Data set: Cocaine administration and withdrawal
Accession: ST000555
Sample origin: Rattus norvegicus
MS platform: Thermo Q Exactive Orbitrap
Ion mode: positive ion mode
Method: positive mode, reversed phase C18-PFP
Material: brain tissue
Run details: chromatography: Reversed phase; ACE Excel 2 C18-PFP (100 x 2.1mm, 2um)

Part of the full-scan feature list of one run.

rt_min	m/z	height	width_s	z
3.08	172.2	4.7e4	11	-
3.08	746.7	4.0e4	6	-
3.08	275.3	3.9e4	2	-
3.08	105.1	3.5e4	62	-
3.08	965.9	3.3e4	5	-
3.08	647.5	3.2e4	4	-
3.08	800.4	3.1e4	2	-
3.09	730.9	8.3e4	2	-
3.09	999.5	7.4e4	3	-
3.09	777.2	6.7e4	4	-
3.09	867.2	5.8e4	4	-
3.09	787.8	4.7e4	3	-
3.09	778.8	4.5e4	6	-
3.09	801.9	4.2e4	6	-
3.09	807.1	4.1e4	2	-
3.09	998.1	3.7e4	6	-
3.10	931.3	9.0e4	3	-
3.10	877.0	6.7e4	2	-
3.10	249.2	6.1e4	4	-
3.10	619.9	5.4e4	4	-
3.10	750.6	5.1e4	4	-
3.10	859.8	3.8e4	7	1
3.10	702.3	1.2e5	2	-
3.10	877.4	1.2e5	3	-
3.10	817.4	1.0e5	2	1
3.10	750.1	9.0e4	3	1
3.10	585.5	7.4e4	3	-
3.10	763.2	6.4e4	6	-
3.10	600.4	5.9e4	3	-
3.10	823.3	5.3e4	2	-
3.10	610.8	4.6e4	4	-
3.10	853.4	4.4e4	3	-
3.10	882.3	3.5e4	2	-
3.10	611.6	3.2e4	5	-
3.11	827.3	7.5e4	2	-
3.11	877.9	7.5e4	3	1
3.11	802.8	6.3e4	7	-
3.11	738.3	5.7e4	4	-
3.11	156.1	4.7e4	3	-
3.11	954.7	4.4e4	4	1
3.11	829.8	4.4e4	4	-
3.11	852.4	4.3e4	4	-
3.11	973.1	3.4e4	4	-
3.11	586.5	1.0e5	3	-
3.11	171.0	9.1e4	2	-
3.11	957.3	7.4e4	2	-
3.11	828.3	6.6e4	3	-
3.11	892.7	4.7e4	4	-
3.11	659.7	4.5e4	5	-
3.11	948.2	3.4e4	3	-
3.11	744.8	3.4e4	5	-
3.12	976.2	1.5e5	2	1
3.12	760.7	1.3e5	2	-
3.12	810.9	1.3e5	2	-
3.12	652.1	1.3e5	2	1
3.12	976.7	1.1e5	3	-
3.12	378.1	8.9e4	3	-
3.12	138.2	8.4e4	2	-
3.12	455.1	8.2e4	2	-
3.12	969.2	8.0e4	3	-
3.12	693.9	7.6e4	2	-
3.12	348.1	7.1e4	2	1
3.12	173.1	7.0e4	11	-
3.12	629.0	6.0e4	2	-
3.12	774.0	5.7e4	9	-
3.12	650.4	4.9e4	3	-
3.12	91.2	4.9e4	169	-
3.12	701.3	4.8e4	4	-
3.12	957.7	4.6e4	4	-
3.12	657.2	4.6e4	5	-
3.12	703.6	4.4e4	5	-
3.12	865.9	4.1e4	4	-
3.12	306.1	3.7e4	4	-
3.12	789.8	3.2e4	4	-
3.13	829.0	1.1e5	3	-
3.13	785.8	5.9e4	5	-
3.13	837.1	5.3e4	5	-
3.13	731.5	5.0e4	3	-
3.13	834.3	4.2e4	7	-
3.13	846.4	3.5e4	4	-
3.13	913.6	3.4e4	2	-
3.13	869.9	3.1e4	5	-
3.13	993.6	1.0e5	3	-
3.13	658.5	8.9e4	3	-
3.13	906.7	4.8e4	3	-
3.13	875.3	4.4e4	4	-
3.13	588.7	3.2e4	3	-
3.13	346.3	3.1e4	2	-
3.13	580.7	3.1e4	4	-
3.14	694.8	8.6e4	3	1
3.14	908.4	8.6e4	5	-
3.14	823.3	8.0e4	1	1
3.14	795.5	5.1e4	3	-
3.14	849.4	4.9e4	4	1
3.14	860.7	4.9e4	3	1
3.14	188.1	4.8e4	3	-
3.14	618.6	4.3e4	3	-
3.14	882.7	3.8e4	2	-
3.14	723.8	3.8e4	5	-
3.14	924.7	3.6e4	4	-
3.14	567.8	3.3e4	4	-
3.14	565.2	3.2e4	3	-
3.14	986.4	3.2e4	4	-
3.15	606.0	1.4e5	2	-
3.15	570.5	1.2e5	2	1
3.15	909.0	9.7e4	3	-
3.15	925.9	9.2e4	3	1
3.15	683.9	9.0e4	3	-
3.15	779.5	7.3e4	2	-
3.15	773.4	4.6e4	6	-
3.15	835.6	4.4e4	5	1
3.15	781.8	4.2e4	7	-
3.15	935.8	4.0e4	4	-
3.15	968.3	4.0e4	9	-
3.15	670.0	3.9e4	4	-
3.15	617.6	3.2e4	2	-
3.15	293.2	7.8e4	2	-
3.15	748.8	7.3e4	2	-
3.15	830.1	5.6e4	5	1
3.15	729.6	4.2e4	10	-
3.15	707.8	4.0e4	2	-
3.15	277.1	3.9e4	4	-
3.15	680.3	3.6e4	7	1
3.15	741.4	3.3e4	7	-
3.16	751.8	1.4e5	4	-
3.16	249.3	8.4e4	4	-
3.16	755.1	6.0e4	2	-
3.16	594.5	6.0e4	3	-
3.16	854.5	5.5e4	2	-
3.16	792.1	3.8e4	3	-
3.16	963.3	3.8e4	6	-
3.17	900.9	5.2e4	2	-
3.17	712.9	4.2e4	2	-
3.17	717.8	4.1e4	4	-
3.17	728.0	4.1e4	3	-
3.17	777.0	3.4e4	2	-
3.17	664.0	3.4e4	4	-
3.17	841.5	4.5e4	4	-
3.18	769.5	1.2e5	2	1
3.18	736.6	5.8e4	3	-
3.18	747.8	4.0e4	8	-
3.18	540.1	3.5e4	2	-
3.18	690.8	3.3e4	7	-
3.18	829.7	3.2e4	4	-
3.19	726.1	5.9e4	2	-
3.19	359.2	5.5e4	3	-
3.19	688.1	4.5e4	4	-
3.19	789.8	4.0e4	2	-
3.19	794.1	3.7e4	6	-
3.19	689.3	3.5e4	4	-
3.19	479.3	3.4e4	2	-
3.19	360.3	3.4e4	2	-
3.19	319.4	9.7e4	2	1
3.19	263.3	8.8e4	2	-
3.19	839.5	8.2e4	3	-
3.19	915.5	3.9e4	5	1
3.19	912.3	3.7e4	6	-
3.19	592.2	3.5e4	3	-
3.20	174.2	9.6e4	2	-
3.20	232.1	5.2e4	3	-
3.20	361.2	5.0e4	2	-
3.20	377.8	4.5e4	2	-
3.20	362.2	4.5e4	3	-
3.20	730.3	3.9e4	4	-
3.20	942.4	3.4e4	2	1
3.21	816.3	8.3e4	2	-
3.21	815.5	8.0e4	2	-
3.21	915.0	4.9e4	6	-
3.21	947.5	4.4e4	3	1
3.21	990.8	4.0e4	3	-
3.21	588.1	3.9e4	3	-
3.21	784.8	3.9e4	5	-
3.21	799.2	3.7e4	3	-
3.21	873.9	3.6e4	3	1
3.21	891.6	3.4e4	4	-
3.21	983.6	3.2e4	4	1
3.21	907.8	6.0e4	4	-
3.21	587.7	5.5e4	2	-
3.21	583.8	5.2e4	2	-
3.21	723.5	4.6e4	4	1
3.21	917.9	4.4e4	4	-
3.21	712.5	4.4e4	3	-
3.21	716.1	4.1e4	3	-
3.21	881.2	3.9e4	5	-
3.21	807.3	3.9e4	5	-
3.21	775.7	3.9e4	4	-
3.21	917.2	3.8e4	3	-
3.21	621.1	3.6e4	4	-
3.21	905.1	3.5e4	6	-
3.21	770.0	3.4e4	4	-
3.21	776.7	3.2e4	4	-
3.22	698.1	1.1e5	2	1
3.22	704.2	6.7e4	1	1
3.22	938.1	5.8e4	2	-
3.22	781.2	4.8e4	4	1
3.22	496.2	4.6e4	2	1
3.22	495.3	4.4e4	2	-
3.22	582.3	3.7e4	3	-
3.22	729.1	3.6e4	7	-
3.22	583.3	3.4e4	4	-
3.22	636.5	3.2e4	3	-
3.23	762.6	1.4e5	3	-
3.23	763.3	1.2e5	2	-
3.23	941.0	5.9e4	2	-
3.23	939.0	5.7e4	3	1
3.23	728.5	4.5e4	4	-
3.24	897.9	1.3e5	2	-
3.24	95.7	9.2e4	9	-
3.24	672.4	7.7e4	2	1
3.24	809.2	7.4e4	3	1
3.24	705.9	6.8e4	3	-
3.24	911.7	6.1e4	3	-
3.24	604.3	4.1e4	5	-
3.24	704.8	4.1e4	4	-
3.24	845.8	3.9e4	2	-
3.24	250.2	3.6e4	3	-
3.24	673.0	3.5e4	3	1
3.24	892.7	1.5e5	4	-
3.24	206.1	1.2e5	2	-
3.24	315.2	6.4e4	2	-
3.24	710.1	5.4e4	3	-
3.24	765.8	4.0e4	2	-
3.24	316.2	3.5e4	3	-
3.25	222.3	6.5e4	4	-
3.25	727.3	5.4e4	3	-
3.25	821.2	5.3e4	5	-
3.25	550.2	4.3e4	3	-
3.25	328.3	4.1e4	2	-
3.25	639.7	4.0e4	2	-
3.25	228.2	3.4e4	2	-
3.25	207.1	3.2e4	4	-
3.26	790.6	1.0e5	2	-
3.26	714.3	5.7e4	2	1
3.26	893.4	5.7e4	4	-
3.26	177.1	4.7e4	7	-
3.26	727.7	4.2e4	5	-
3.26	718.1	3.9e4	2	-
3.26	746.1	8.6e4	2	-
3.26	195.1	7.2e4	11	-
3.26	750.1	4.3e4	2	1
3.26	651.1	4.2e4	2	-
3.26	89.3	4.1e4	2	-
3.26	840.3	3.5e4	5	-
3.27	860.6	1.4e5	2	1
3.27	688.6	7.0e4	2	1
3.27	299.2	3.8e4	2	-
3.27	759.2	3.6e4	6	-
3.27	835.0	3.5e4	3	-
3.28	248.1	6.9e4	2	-
3.28	888.6	5.5e4	3	-
3.28	797.2	4.9e4	3	-
3.28	213.1	4.3e4	5	-
3.28	741.7	1.3e5	3	-
3.28	901.0	6.3e4	3	-
3.28	291.2	3.5e4	2	-
3.29	730.8	6.5e4	3	-
3.29	733.2	4.2e4	2	-
3.29	901.6	3.9e4	2	-
3.29	275.3	3.2e4	2	-
3.30	262.1	7.4e4	2	-
3.30	303.3	5.9e4	3	-
3.30	803.7	4.8e4	6	-
3.30	764.2	4.4e4	3	-
3.30	621.5	4.2e4	2	-
3.30	744.1	3.4e4	3	-
3.30	218.2	6.9e4	2	-
3.30	764.7	3.7e4	6	-
3.30	894.3	3.3e4	6	-
3.30	123.1	3.3e4	25	-
3.31	917.8	6.7e4	3	1
3.31	278.1	4.2e4	3	-
3.32	914.3	5.0e4	3	-
3.32	462.4	4.7e4	2	1
3.32	150.2	1.5e5	2	-
3.32	752.9	1.1e5	7	-
3.32	753.6	9.6e4	6	-
3.32	769.6	5.8e4	4	-
3.32	141.2	4.6e4	19	-
3.32	301.1	4.4e4	3	-
3.32	761.8	4.3e4	3	-
3.33	280.2	3.8e4	4	-
3.33	808.0	3.4e4	6	-
3.34	782.5	1.4e5	2	1
3.34	350.3	4.9e4	3	1
3.34	933.9	3.8e4	3	-
3.34	594.4	3.4e4	2	1
3.34	808.4	3.4e4	3	1
3.34	846.5	1.1e5	3	1
3.34	197.1	9.6e4	5	-
3.34	214.0	6.9e4	4	-
3.34	818.3	4.1e4	4	1
3.34	813.9	3.9e4	8	1
3.34	682.4	3.5e4	2	-
3.34	847.2	3.2e4	4	-
3.34	638.2	3.1e4	2	-
3.35	924.4	1.0e5	2	1
3.35	677.3	5.4e4	3	-
3.35	902.5	4.4e4	4	-
3.35	317.3	4.3e4	3	-
3.35	175.1	4.3e4	18	-
3.35	343.1	3.5e4	2	-
3.36	96.1	1.5e5	5	-
3.36	707.3	7.8e4	2	-
3.36	839.7	7.1e4	3	-
3.36	377.2	6.2e4	3	-
3.36	378.1	4.1e4	2	-
3.36	789.0	3.5e4	4	-
3.36	702.6	3.5e4	5	-
3.36	903.0	3.4e4	3	-
3.37	948.5	7.8e4	2	1
3.37	802.2	4.4e4	3	-
3.37	645.0	4.0e4	6	-
3.37	896.7	3.6e4	5	1
3.37	788.5	3.3e4	6	-
3.37	896.1	1.2e5	2	-
3.37	859.7	8.8e4	2	-
3.37	617.4	6.3e4	2	-
3.37	840.3	5.4e4	2	-
3.37	645.5	4.4e4	3	-
3.37	812.2	3.3e4	3	-
3.37	947.8	3.3e4	4	-
3.38	314.1	6.8e4	2	-
3.38	656.2	4.1e4	3	-
3.38	972.0	3.7e4	2	-
3.39	184.1	1.1e5	2	-
3.39	756.8	7.6e4	2	-
3.39	292.2	4.1e4	2	-
3.39	828.2	3.8e4	4	1
3.39	860.2	3.7e4	6	-
3.39	791.3	9.1e4	2	-
3.39	244.1	5.9e4	2	-
3.39	838.6	5.1e4	2	-
3.39	892.9	4.5e4	2	-
3.39	837.4	4.4e4	4	-
3.39	777.8	4.2e4	3	-
3.39	874.5	4.0e4	3	1
3.39	880.6	3.9e4	3	-
3.39	826.5	3.5e4	5	-
3.40	790.9	8.6e4	4	-
3.40	739.8	4.4e4	2	-
3.41	247.2	9.2e4	2	-
3.41	263.9	7.5e4	2	-
3.41	221.1	5.9e4	3	-
3.41	957.6	3.4e4	3	1
3.41	881.8	9.2e4	3	-
3.41	95.4	5.8e4	3	-
3.41	372.3	4.1e4	3	1
3.41	277.2	3.9e4	3	-
3.41	939.8	3.4e4	4	-
3.41	923.2	3.2e4	4	1
3.42	644.4	4.5e4	4	-
3.42	975.5	3.9e4	4	-
3.42	638.5	3.2e4	5	-
3.43	469.2	8.5e4	2	-
3.43	208.2	5.8e4	2	-
3.43	258.2	4.7e4	4	-
3.43	213.0	4.0e4	8	-
3.43	870.3	9.0e4	4	-
3.43	887.9	3.2e4	5	-
3.43	934.5	3.2e4	6	-
3.44	187.0	5.8e4	20	-
3.44	872.8	4.4e4	3	-
3.44	911.7	3.4e4	3	-
3.44	698.9	3.1e4	2	-
3.45	95.9	9.7e4	2	-
3.45	725.5	5.2e4	2	-
3.45	327.0	4.4e4	2	-
3.45	876.7	4.2e4	5	-
3.45	931.0	4.0e4	2	-
3.45	976.7	3.9e4	4	-
3.45	299.1	3.5e4	2	-
3.45	944.8	3.3e4	3	-
3.45	130.3	1.4e5	2	-
3.45	652.3	1.3e5	3	1
3.45	352.2	4.8e4	2	-
3.45	900.6	4.6e4	5	1
3.45	895.8	3.3e4	4	-
3.45	917.3	3.2e4	2	-
3.46	732.0	1.2e5	3	-
3.46	449.8	1.2e5	2	1
3.46	657.6	1.0e5	2	-
3.46	446.0	9.7e4	3	-
3.46	446.9	9.7e4	4	-
3.46	709.0	8.0e4	1	-
3.46	311.1	6.4e4	2	-
3.46	313.1	6.0e4	3	-
3.46	289.1	5.4e4	8	-
3.46	425.2	5.0e4	3	-
3.46	424.2	4.9e4	3	-
3.46	314.2	4.9e4	4	-
3.46	581.1	4.2e4	5	1
3.46	611.0	4.2e4	2	-
3.46	468.2	4.2e4	2	-
3.46	316.0	3.9e4	3	-
3.46	416.1	3.7e4	2	-
3.46	749.0	3.6e4	3	-
3.46	857.6	3.6e4	4	-
3.46	457.8	3.5e4	2	-
3.46	683.7	3.3e4	4	-
3.46	829.6	3.3e4	4	-
